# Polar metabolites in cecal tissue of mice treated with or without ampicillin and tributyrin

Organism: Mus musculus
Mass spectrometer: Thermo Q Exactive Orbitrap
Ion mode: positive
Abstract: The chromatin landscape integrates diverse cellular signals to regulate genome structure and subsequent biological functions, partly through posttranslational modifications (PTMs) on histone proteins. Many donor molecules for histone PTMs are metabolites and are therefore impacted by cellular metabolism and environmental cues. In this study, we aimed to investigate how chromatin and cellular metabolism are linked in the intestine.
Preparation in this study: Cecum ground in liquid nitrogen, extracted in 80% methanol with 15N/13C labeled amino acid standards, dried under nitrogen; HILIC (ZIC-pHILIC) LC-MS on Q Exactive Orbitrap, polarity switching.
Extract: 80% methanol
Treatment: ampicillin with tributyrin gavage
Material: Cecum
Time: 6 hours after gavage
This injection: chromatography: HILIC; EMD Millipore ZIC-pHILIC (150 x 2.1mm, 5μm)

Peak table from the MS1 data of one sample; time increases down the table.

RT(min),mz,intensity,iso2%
2.85,581.437,5.7e5,-
2.85,478.263,5.2e5,-
2.85,538.422,4.9e5,-
2.85,511.395,4.2e5,-
2.85,609.468,3.9e5,-
2.85,536.371,3.8e5,-
2.85,574.278,3.7e5,-
2.85,594.449,3.3e5,-
2.87,181.026,6.6e5,-
2.87,226.180,6.5e5,-
2.87,343.296,5.0e5,-
2.87,218.085,4.3e5,-
2.87,258.243,4.2e5,-
2.87,288.217,3.4e5,-
2.87,236.095,3.1e5,-
2.87,316.248,2.8e5,-
2.87,299.149,2.4e5,-
2.87,423.362,2.4e5,-
2.87,230.175,2.3e5,-
2.87,208.154,2.1e5,-
2.87,358.207,1.9e5,-
2.87,314.181,1.8e5,-
2.87,247.167,1.8e5,-
2.87,227.175,1.7e5,-
2.87,216.160,1.7e5,-
2.87,362.254,1.6e5,-
2.87,416.337,1.6e5,-
2.87,326.378,1.6e5,-
2.87,174.113,1.5e5,-
2.87,198.149,1.5e5,-
2.87,314.233,1.3e5,-
2.87,358.295,1.3e5,-
2.87,402.234,1.3e5,-
2.87,342.264,1.3e5,-
2.87,231.170,1.3e5,-
2.87,160.043,1.2e5,-
2.87,212.164,1.2e5,-
2.87,266.196,1.2e5,-
2.87,222.053,1.2e5,-
2.87,324.138,1.1e5,-
2.87,222.092,1.1e5,-
2.87,126.022,1.1e5,-
2.87,302.196,1.0e5,-
2.87,220.100,9.7e4,-
2.87,384.274,9.3e4,-
2.87,407.239,9.2e4,-
2.87,199.149,9.1e4,-
2.87,207.138,9.1e4,-
2.87,240.102,8.7e4,-
2.87,165.076,8.1e4,-
2.87,414.322,7.1e4,-
2.87,388.306,6.7e4,-
2.87,275.143,6.6e4,-
2.87,316.176,6.4e4,-
2.87,234.134,6.3e4,-
2.87,183.113,6.2e4,-
2.87,216.123,6.0e4,-
2.87,352.152,5.7e4,-
2.88,452.277,7.2e5,-
2.88,504.309,6.6e5,-
2.88,554.325,6.5e5,-
2.88,444.369,5.3e5,-
2.88,452.313,5.0e5,-
2.88,440.313,4.7e5,-
2.88,471.281,4.3e5,-
2.88,532.294,3.8e5,-
2.88,666.434,3.5e5,-
2.88,483.297,2.9e5,-
2.88,453.344,2.8e5,-
2.88,599.394,2.6e5,-
2.88,597.303,2.6e5,-
2.90,206.139,5.2e5,-
2.90,192.069,2.2e5,-
2.90,124.087,1.9e5,-
2.90,255.065,1.5e5,-
2.90,213.123,1.4e5,-
2.90,72.975,1.2e5,-
2.90,204.069,8.5e4,-
2.90,258.170,8.4e4,-
2.90,360.363,8.2e4,-
2.90,318.300,7.2e4,-
2.90,332.243,6.3e4,-
2.90,353.174,6.1e4,-
2.91,546.322,7.0e5,-
2.91,566.454,5.4e5,-
2.91,667.297,5.3e5,-
2.91,468.345,4.8e5,-
2.91,572.338,4.1e5,-
2.91,813.547,4.0e5,-
2.91,538.281,3.5e5,-
2.91,809.651,2.4e5,-
2.93,397.415,4.2e5,-
2.93,202.180,3.5e5,-
2.93,332.331,2.9e5,-
2.93,125.071,1.6e5,-
2.93,228.123,8.2e4,-
2.94,792.554,5.3e5,-
2.94,838.556,3.2e5,-
2.94,754.537,3.2e5,-
2.94,815.634,2.5e5,-
2.94,692.522,2.3e5,-
2.94,830.569,2.0e5,-
2.96,298.097,3.2e5,-
2.96,170.118,2.2e5,-
2.96,241.204,2.1e5,-
2.96,188.128,1.4e5,-
2.96,250.129,1.1e5,-
2.96,204.123,9.1e4,-
2.96,204.087,7.8e4,-
2.96,198.112,6.1e4,-
2.97,839.634,3.7e5,-
2.97,594.486,3.5e5,-
2.97,796.619,2.7e5,-
2.97,833.588,2.2e5,-
2.97,756.587,1.8e5,-
2.97,748.611,1.7e5,-
2.97,779.577,1.5e5,-
2.99,246.170,5.4e5,-
2.99,101.071,1.7e5,-
3.00,478.321,7.2e5,-
3.00,780.589,3.5e5,-
3.00,654.331,3.3e5,-
3.00,792.590,2.9e5,-
3.00,690.506,2.6e5,-
3.00,729.561,2.5e5,-
3.00,707.541,2.3e5,-
3.00,748.577,2.1e5,-
3.00,804.552,2.0e5,-
3.00,771.571,1.9e5,-
3.00,818.601,1.2e5,-
3.00,862.630,1.0e5,-
3.00,846.621,9.9e4,-
3.02,190.107,5.0e5,-
3.02,284.331,2.1e5,-
3.02,150.113,1.5e5,-
3.02,112.087,1.2e5,-
3.02,129.139,7.0e4,-
3.02,126.066,6.6e4,-
3.03,730.573,5.4e5,-
3.03,778.572,3.2e5,-
3.03,794.566,2.4e5,-
3.03,765.525,2.1e5,-
3.03,844.678,2.0e5,-
3.03,637.305,1.6e5,-
3.03,738.506,1.3e5,-
3.03,778.537,1.2e5,-
3.03,740.557,1.1e5,-
3.03,820.620,8.9e4,-
3.03,816.692,8.6e4,-
3.03,765.561,7.2e4,-
3.03,757.589,6.4e4,-
3.03,841.647,5.8e4,-
3.05,134.081,7.5e5,-
3.05,194.085,7.4e5,6
3.05,86.060,4.7e5,-
3.05,130.159,3.1e5,-
3.05,59.061,2.8e5,-
3.05,106.086,1.6e5,-
3.05,99.055,1.5e5,-
3.05,194.118,1.4e5,-
3.05,172.097,1.2e5,-
3.05,95.060,9.9e4,-
3.05,158.081,9.1e4,-
3.05,114.055,6.8e4,-
3.05,143.154,6.5e4,-
3.05,348.311,6.0e4,-
3.06,767.540,3.0e5,-
3.06,777.561,1.9e5,-
3.06,685.577,8.4e4,-
3.06,638.336,7.7e4,-
3.06,662.571,5.7e4,-
3.08,74.096,3.0e5,-
3.08,88.112,2.4e5,-
3.08,102.128,2.1e5,-
3.08,128.071,9.4e4,-
3.12,796.525,1.1e5,-
3.12,858.598,5.9e4,-
3.15,102.055,9.7e4,-
3.15,805.556,1.1e5,-
3.18,100.076,3.9e5,-
3.18,304.300,2.1e5,-
3.18,157.170,6.5e4,-
3.18,714.605,3.7e5,-
3.18,686.573,3.4e5,14
3.18,870.694,1.8e5,-
3.18,742.634,1.3e5,-
3.21,139.098,1.2e5,-
3.21,713.608,1.0e5,-
3.21,449.149,5.7e4,-
3.24,84.056,6.5e4,-
3.24,798.537,9.4e4,-
3.24,638.308,6.8e4,-
3.27,61.040,3.4e5,-
3.27,797.528,5.8e4,-
3.30,72.975,7.7e4,-
3.30,741.526,2.4e5,-
3.30,739.510,6.6e4,-
3.33,338.342,1.7e5,-
3.33,124.052,1.0e5,-
3.33,715.510,9.0e4,-
3.36,491.299,7.1e4,-
3.39,453.343,1.1e5,-
3.39,831.572,9.9e4,-
3.39,772.528,8.0e4,-
3.43,776.557,4.0e5,-
3.43,746.510,5.7e4,-
3.45,119.090,1.1e5,-
3.46,723.515,1.8e5,-
3.46,531.274,7.1e4,-
3.49,774.541,2.8e5,-
3.49,539.277,7.5e4,-
3.51,258.116,6.9e4,-
3.52,557.287,1.1e5,-
3.54,72.976,8.6e4,-
3.58,717.525,2.2e5,-
3.58,674.511,1.0e5,-
3.63,351.017,1.0e5,-
3.64,480.308,6.3e4,-
3.66,186.058,7.9e4,-
3.73,132.077,7.4e4,-
3.73,663.453,7.1e4,-
3.82,137.071,5.7e4,-
3.85,161.092,7.7e4,-
3.85,756.586,7.5e4,-
3.88,143.082,1.6e5,-
3.88,147.076,9.8e4,-
3.91,506.330,1.2e5,-
4.00,285.076,3.2e5,-
4.00,260.132,8.8e4,-
4.03,210.087,7.6e4,-
4.04,730.597,7.4e4,-
4.04,504.314,6.5e4,-
4.07,585.524,8.0e4,-
4.09,153.066,5.6e5,-
4.09,276.196,2.8e5,-
4.10,706.587,1.9e5,-
4.10,652.537,1.1e5,-
4.10,611.540,8.3e4,-
4.10,845.553,5.9e4,-
4.12,163.133,2.1e5,-
4.12,89.071,1.3e5,-
4.13,623.503,2.9e5,-
4.13,653.550,1.1e5,-
4.13,613.519,7.8e4,-
4.16,272.132,6.3e5,5
4.16,154.050,5.7e4,-
4.16,701.558,7.1e5,-
4.16,651.534,2.4e5,-
4.16,655.565,8.8e4,-
4.19,276.139,1.3e5,-
4.19,859.532,4.3e5,-
4.19,675.543,2.7e5,-
4.19,624.506,1.3e5,-
4.19,733.611,7.0e4,-
4.22,241.155,9.0e4,-
4.22,858.522,7.0e4,-
4.25,865.575,1.1e5,-
4.25,598.491,1.0e5,-
4.25,717.589,8.1e4,-
4.28,874.543,1.2e5,-
4.28,609.468,7.9e4,-
4.31,335.022,1.3e5,-
4.31,299.149,7.1e4,-
4.31,597.488,2.0e5,-
4.31,689.558,2.0e5,-
4.31,676.547,1.1e5,-
4.31,857.516,1.0e5,-
4.31,856.580,7.2e4,-
4.34,144.982,4.9e5,46
4.34,184.060,4.2e5,-
4.34,190.053,1.8e5,-
4.34,120.065,6.3e4,-
4.34,852.559,7.0e5,-
4.34,863.563,3.8e5,-
4.34,861.547,3.1e5,-
4.34,515.315,2.9e5,-
4.37,574.491,6.9e4,-
4.37,631.558,6.4e4,-
4.40,564.356,9.5e4,-
4.40,833.516,6.0e4,-
4.44,835.532,4.8e5,-
4.44,690.562,8.8e4,-
4.46,234.134,5.7e4,-
4.47,840.574,6.8e5,-
4.47,576.506,6.8e5,-
4.47,854.573,4.0e5,-
4.47,475.325,3.7e5,-
4.47,853.562,3.7e5,-
4.47,549.487,1.4e5,-
4.47,573.487,1.2e5,-
4.47,811.530,8.7e4,-
4.47,589.519,7.8e4,-
4.47,850.544,7.1e4,-
4.47,756.586,5.8e4,-
4.49,204.105,1.5e5,-
4.50,722.588,1.4e5,-
4.50,581.437,1.1e5,-
4.50,866.582,8.7e4,-
4.53,585.270,1.9e5,-
4.53,454.389,7.6e4,-
4.53,808.510,5.9e4,-
4.56,719.570,3.6e5,-
4.56,841.577,3.3e5,-
4.56,810.526,1.6e5,-
4.59,786.528,1.5e5,-
4.59,452.373,1.3e5,-
4.59,844.605,1.0e5,-
4.59,554.288,9.3e4,-
4.61,382.143,2.0e5,-
4.61,397.179,8.4e4,-
4.62,814.556,6.0e5,-
4.62,580.433,2.6e5,-
4.62,834.527,9.6e4,-
4.62,577.373,7.9e4,-
4.62,606.449,7.0e4,-
4.64,260.132,1.1e5,-
4.64,125.107,6.1e4,-
4.65,721.585,3.2e5,-
4.65,720.575,1.3e5,-
4.65,592.470,7.3e4,-
4.65,586.274,7.3e4,-
4.67,64.016,2.7e5,-
4.67,428.374,2.2e5,-
4.67,139.112,1.0e5,-
4.67,96.044,8.0e4,-
4.67,258.116,6.2e4,-
4.68,762.529,3.5e5,-
4.68,815.561,2.7e5,24
4.68,787.532,7.8e4,-
4.68,846.620,6.9e4,-
4.68,483.170,6.1e4,-
4.71,530.287,4.0e5,-
4.71,508.303,2.4e5,-
4.71,491.299,1.6e5,-
4.71,548.406,1.2e5,-
4.71,578.418,1.2e5,-
4.71,506.287,1.2e5,-
4.71,818.592,6.6e4,-
4.74,426.358,5.1e5,-
4.74,124.087,3.5e5,-
4.74,302.305,1.4e5,-
4.74,244.100,6.3e4,-
4.74,448.342,4.4e5,-
4.74,552.402,3.7e5,-
4.74,598.431,3.2e5,-
4.74,734.270,1.9e5,-
4.74,446.326,1.8e5,-
4.74,551.390,1.2e5,-
4.74,528.272,1.0e5,-
4.74,476.329,1.0e5,-
4.74,622.395,9.1e4,-
4.77,424.342,6.7e5,-
4.77,206.139,6.1e5,-
4.77,190.144,2.3e5,-
4.77,187.144,7.3e4,-
4.77,538.386,4.3e5,-
4.77,558.346,4.0e5,-
4.77,548.371,3.9e5,-
4.77,575.372,2.8e5,-
4.77,550.341,1.7e5,-
4.77,538.421,1.5e5,-
4.77,512.360,1.4e5,-
4.77,571.359,1.2e5,-
4.80,60.045,5.3e5,-
4.80,398.327,4.1e5,-
4.80,331.205,2.4e5,-
4.80,245.186,1.7e5,-
4.80,371.327,1.1e5,-
4.80,422.326,7.7e4,-
4.80,183.113,6.4e4,-
4.80,335.212,5.9e4,-
4.80,573.356,6.0e5,-
4.80,550.387,4.0e5,-
4.80,538.320,3.4e5,-
4.80,539.322,2.0e5,-
4.80,570.355,1.8e5,-
4.80,540.335,1.7e5,-
4.80,453.343,1.6e5,-
4.80,536.371,1.1e5,-
4.80,651.302,9.0e4,-
4.83,220.100,5.2e5,-
4.83,370.295,5.1e5,-
4.83,343.296,4.0e5,-
4.83,396.311,2.6e5,-
4.83,113.071,1.9e5,-
4.83,240.102,1.7e5,-
4.83,124.052,1.3e5,-
4.83,97.040,1.2e5,-
4.83,72.976,1.2e5,-
4.83,386.326,1.1e5,-
4.83,394.295,9.2e4,-
4.83,216.069,9.1e4,-
4.83,142.123,8.3e4,-
4.83,542.324,6.7e5,-
4.83,510.392,4.6e5,-
4.83,444.369,4.0e5,-
4.83,508.340,3.5e5,-
4.83,536.304,3.1e5,-
4.83,506.361,3.0e5,-
4.83,574.278,2.6e5,-
